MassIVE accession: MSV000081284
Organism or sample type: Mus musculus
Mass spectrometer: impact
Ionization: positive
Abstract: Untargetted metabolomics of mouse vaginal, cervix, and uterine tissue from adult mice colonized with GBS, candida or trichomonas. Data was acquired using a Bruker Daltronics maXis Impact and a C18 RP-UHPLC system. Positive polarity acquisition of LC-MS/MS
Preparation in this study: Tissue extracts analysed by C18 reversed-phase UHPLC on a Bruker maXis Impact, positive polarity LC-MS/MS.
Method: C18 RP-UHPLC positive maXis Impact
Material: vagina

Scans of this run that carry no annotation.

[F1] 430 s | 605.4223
184.0727 10
342.3087 1
605.4219 100

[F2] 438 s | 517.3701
184.0722 4
517.3701 100

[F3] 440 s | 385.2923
311.1925 5
319.1946 7
337.2049 21
355.2199 4
385.2914 100

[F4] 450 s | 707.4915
184.0726 100
185.0757 14
707.4924 39

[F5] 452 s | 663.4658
184.0740 8
663.4667 100

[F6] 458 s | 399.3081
131.0841 4
163.0179 3
175.0141 6
184.0737 12
231.0769 5
256.0010 3
264.2682 3
311.1914 4
311.2953 4
319.1915 2
329.2041 3
331.2171 2
337.2028 9
338.2098 2
399.3080 100

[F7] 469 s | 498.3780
158.9631 8
184.0749 10
198.9678 8
216.9795 14
240.0318 11
248.1470 11
258.0397 15
264.2680 26
362.2615 50
362.7595 19
371.2646 100
371.7662 46
372.2704 11
380.2712 27
380.7715 16
382.7687 8
441.2153 22
442.2235 8

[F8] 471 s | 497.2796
84.0839 4
184.0712 10
248.1502 4
258.0377 10
264.2698 11
322.3474 5
362.2632 11
371.2675 16
371.7615 7
385.1575 4
441.2152 16
442.2150 5
497.2790 100

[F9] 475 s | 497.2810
133.0852 8
184.0751 15
322.3501 5
441.2157 15
442.2245 8
497.2802 100

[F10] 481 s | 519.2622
184.0733 14
189.0056 1
197.9827 1
251.0506 1
264.2708 1
274.0142 1
307.1060 2
337.1664 1
337.2122 1
343.1969 1
361.2029 1
363.1710 3
371.2328 1
379.2546 1
379.7631 1
380.2506 1
419.2344 2
519.2610 100

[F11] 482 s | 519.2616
149.0728 1
184.0732 14
251.0433 1
264.2659 1
307.1079 2
308.1157 1
343.1967 3
363.1743 5
371.2486 1
378.7530 1
379.2490 1
419.2336 2
420.2336 1
449.2020 1
451.1897 1
467.2008 1
473.1935 1
519.2603 100

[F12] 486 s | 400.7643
86.0975 11
124.9994 16
184.0349 6
184.0739 100
236.0439 5
264.2700 15
273.0165 7
293.1595 5
337.2040 12
343.1965 5

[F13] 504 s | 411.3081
184.0744 8
216.9773 5
337.2050 29
355.2205 5
411.3095 100

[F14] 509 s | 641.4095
184.0744 3
638.4521 2
639.3920 19
641.4161 100

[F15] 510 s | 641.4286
447.2906 2
639.3911 13
641.4297 100

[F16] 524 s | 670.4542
117.0914 2
311.2583 7
667.4197 2
670.4567 100

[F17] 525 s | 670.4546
280.2704 2
311.2592 9
389.2585 2
533.4955 2
667.4196 2
670.4567 100

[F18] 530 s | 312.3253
88.0767 19
312.3260 100

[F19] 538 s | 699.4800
184.0728 71
185.0762 3
311.2552 4
337.2742 16
633.1503 5
653.4534 4
699.4777 100

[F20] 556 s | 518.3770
249.0675 5
305.1290 20
361.1924 100
362.1963 31
417.2553 47
418.2577 13
473.3210 16
474.3198 12

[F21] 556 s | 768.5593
86.0965 4
146.9829 11
184.0728 100
185.0754 6
563.5426 4
625.5179 5
627.5328 34
628.5388 18
629.5369 6
709.5131 7
710.5073 4

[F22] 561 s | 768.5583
146.9819 17
184.0727 100
185.0773 4
627.5353 27
628.5362 12
695.4634 4
709.5127 6
710.5166 5
754.5412 5

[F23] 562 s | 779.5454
146.9814 22
184.0727 100
185.0757 4
575.5036 7
597.4861 15
598.4904 5
721.4779 16
722.4808 7

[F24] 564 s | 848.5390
86.0958 4
146.9814 35
184.0698 7
575.5022 11
576.5073 5
597.4835 25
598.4908 11
721.4817 38
722.4850 15
780.5526 100
781.5555 56
782.5590 12

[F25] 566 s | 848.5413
146.9819 27
184.0724 5
575.5042 8
576.5057 4
597.4832 24
598.4904 12
721.4780 37
722.4833 15
780.5521 100
781.5558 51
782.5595 9

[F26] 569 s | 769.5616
146.9812 16
184.0728 100
185.0759 7
341.3031 4
597.4858 5
627.5353 26
628.5387 9
709.5180 5
721.4790 7
754.5347 5
758.5714 6

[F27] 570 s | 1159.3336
146.9810 13
184.0729 18
575.5024 4
597.4861 11
598.4857 6
721.4781 25
722.4828 10
758.5692 5
780.5516 100
781.5552 44
782.5579 12

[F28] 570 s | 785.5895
146.9813 18
184.0727 100
185.0761 6
577.5094 4
598.4890 7
599.4929 8
722.4827 5
723.4849 9
781.5546 5
782.5591 18
783.5654 6

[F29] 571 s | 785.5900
146.9812 16
184.0727 100
185.0759 6
577.5103 4
598.4891 6
599.4922 7
722.4813 5
723.4850 9
781.5536 5
782.5591 17
783.5646 5

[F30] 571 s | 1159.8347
146.9806 14
184.0726 20
575.5065 4
597.4843 12
598.4890 6
721.4770 25
722.4819 10
758.5687 6
780.5516 100
781.5557 41
782.5576 13

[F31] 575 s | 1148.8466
86.0971 5
146.9810 12
184.0728 100
185.0753 6
597.4850 13
598.4906 4
721.4802 17
722.4817 6
754.5372 12
758.5709 47
759.5729 18
760.5724 5
780.5510 82
781.5580 35
782.5609 10

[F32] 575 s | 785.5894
146.9814 12
184.0728 100
185.0758 6
598.4877 4
599.4907 5
723.4830 6
782.5587 12

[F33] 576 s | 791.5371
120.9655 9
146.9819 25
164.0078 26
184.0728 100
185.0756 8
627.5339 12
649.5172 31
650.5201 14
721.4797 8
729.4847 9
730.4828 6
747.4952 21
748.4982 9
780.5529 13
788.5535 9
788.6142 6
789.5647 7
791.5396 10

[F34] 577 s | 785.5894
146.9812 12
184.0728 100
185.0761 6
599.4911 5
723.4848 5
782.5602 10

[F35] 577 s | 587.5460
587.4246 2
587.5502 100

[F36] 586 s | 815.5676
86.0954 4
146.9808 24
184.0728 90
528.2436 5
628.5499 4
631.5062 5
755.5025 21
756.5028 9
780.5561 7
781.5592 5
812.5165 38
813.5149 17
815.5611 100

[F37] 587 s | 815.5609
146.9819 17
184.0731 85
185.0726 5
628.5409 4
631.5025 5
721.4794 4
755.5000 18
756.5036 8
780.5562 7
812.5181 33
812.6005 4
813.5195 25
815.5636 100

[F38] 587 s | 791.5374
120.9659 11
146.9811 47
164.0074 28
184.0729 100
185.0762 12
597.4860 12
623.5000 9
627.5366 11
649.5178 28
650.5204 10
729.4851 37
730.4875 15
747.4958 28
748.4969 9
780.5532 23
788.5577 20
789.5626 15
791.5400 13

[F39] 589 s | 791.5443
120.9657 11
146.9810 55
164.0081 28
184.0729 100
597.4805 10
623.5012 14
649.5140 28
650.5174 13
721.4800 12
729.4836 36
730.4822 17
747.4941 30
748.4968 12
780.5532 20
781.5593 10
788.5536 27
789.5621 15
791.5400 12

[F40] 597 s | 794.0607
86.0977 15
120.9661 17
146.9816 72
164.0075 33
184.0722 100
597.4864 32
601.5195 16
623.5018 21
649.5173 27
650.5210 20
721.4807 37
722.4778 17
747.4949 40
748.4930 22
780.5533 46
781.5553 23
790.5376 25
791.5442 24

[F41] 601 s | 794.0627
146.9804 45
164.0072 22
184.0732 100
226.9511 10
597.4802 15
623.4975 16
628.5374 10
649.5154 20
650.5186 15
651.5303 9
721.4764 20
747.4873 28
748.4949 13
780.5527 35
781.5461 13
790.5327 24
790.8663 11
791.5474 11

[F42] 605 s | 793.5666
146.9810 51
164.0073 15
184.0729 100
226.9510 12
575.5000 10
597.4836 15
623.5032 14
627.5396 10
649.5188 19
650.5205 12
721.4787 10
722.4777 11
747.4927 22
780.5538 23
781.5584 20
790.1854 16
790.5322 32
791.5353 10

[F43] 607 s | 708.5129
184.0709 28
200.9552 6
226.9491 7
439.1980 11
495.2249 7
495.2662 56
496.2701 25
551.3277 68
552.3340 35
607.3893 100
608.3929 51
652.4569 10
663.4533 77
664.4631 34
665.4627 9
683.1278 7
706.7986 8
708.5043 9

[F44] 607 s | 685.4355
184.0721 10
216.9167 3
226.9528 4
682.7904 14
683.1318 20
683.4536 16
683.7995 5
685.4368 100

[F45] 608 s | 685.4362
90.9800 3
184.0707 5
216.9215 6
226.9507 5
682.3577 3
682.7863 19
683.1271 24
683.4597 15
683.7770 4
685.4385 100

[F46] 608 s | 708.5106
90.9775 8
184.0731 22
226.9472 9
439.2103 11
495.2668 61
496.2674 20
497.2698 7
551.2578 8
551.3275 84
552.3359 32
553.3220 8
607.3922 100
608.3956 51
609.4057 9
663.4557 88
664.4561 34
665.4597 15
706.7984 9

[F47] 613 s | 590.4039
90.9750 6
142.9403 6
216.9207 7
226.9519 11
252.8793 8
587.5504 84
588.4727 5
588.5513 43
590.3989 100

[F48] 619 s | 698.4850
90.9786 10
158.9635 14
184.0741 5
216.9229 5
226.9512 53
362.9233 5
698.4872 100

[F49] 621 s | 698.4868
90.9780 11
158.9633 16
226.9494 58
294.9384 5
362.9276 6
698.4894 100

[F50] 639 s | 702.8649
90.9773 9
158.9651 27
184.0746 7
226.9509 100
265.9637 7
294.9365 8
362.9260 16
430.9156 6

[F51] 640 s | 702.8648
90.9756 7
129.9863 6
158.9640 33
184.0760 4
216.9240 4
226.9504 100
265.9605 7
294.9388 6
362.9277 16
430.9088 5

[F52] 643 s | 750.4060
158.9648 4
226.9504 7
361.2720 13
362.2771 4
392.2883 5
709.3800 100
710.3843 42
711.3804 45
712.3841 16

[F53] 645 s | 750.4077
226.9508 5
361.2729 11
709.3816 100
710.3853 46
711.3799 49
712.3834 16

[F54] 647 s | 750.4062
226.9496 4
361.2719 4
709.3794 100
710.3826 50
711.3783 51
712.3824 17

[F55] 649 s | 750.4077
709.3810 100
710.3852 49
711.3799 56
712.3864 17

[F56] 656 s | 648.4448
90.9752 3
129.9873 6
147.1182 3
158.9645 4
216.9224 3
226.9500 11
242.9281 2
243.9429 2
265.9625 3
291.1138 2
347.1788 14
403.2385 3
404.2397 2
441.2888 8
592.3986 3
645.4973 2
648.4465 100

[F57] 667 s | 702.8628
90.9763 6
158.9630 25
226.9503 100
227.9544 5
265.9595 6
294.9355 6
362.9260 14
430.9153 7

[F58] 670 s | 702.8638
90.9756 6
129.9872 5
158.9639 20
226.9506 100
294.9395 6
362.9250 13
430.9151 8

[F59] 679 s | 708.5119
200.9506 5
226.9510 16
265.9613 15
439.2079 10
495.2650 54
496.2659 17
551.3289 84
552.3314 26
553.3319 6
607.3198 6
607.3904 100
608.3957 37
609.3966 10
663.4525 72
664.4567 36
665.4613 8
667.4526 6

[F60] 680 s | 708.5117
226.9500 9
265.9590 7
439.2039 9
495.2651 59
496.2685 14
551.3285 86
552.3317 36
553.3384 6
607.3913 100
608.3947 43
609.3938 10
663.4562 79
664.4579 40
665.4638 13
708.5103 4
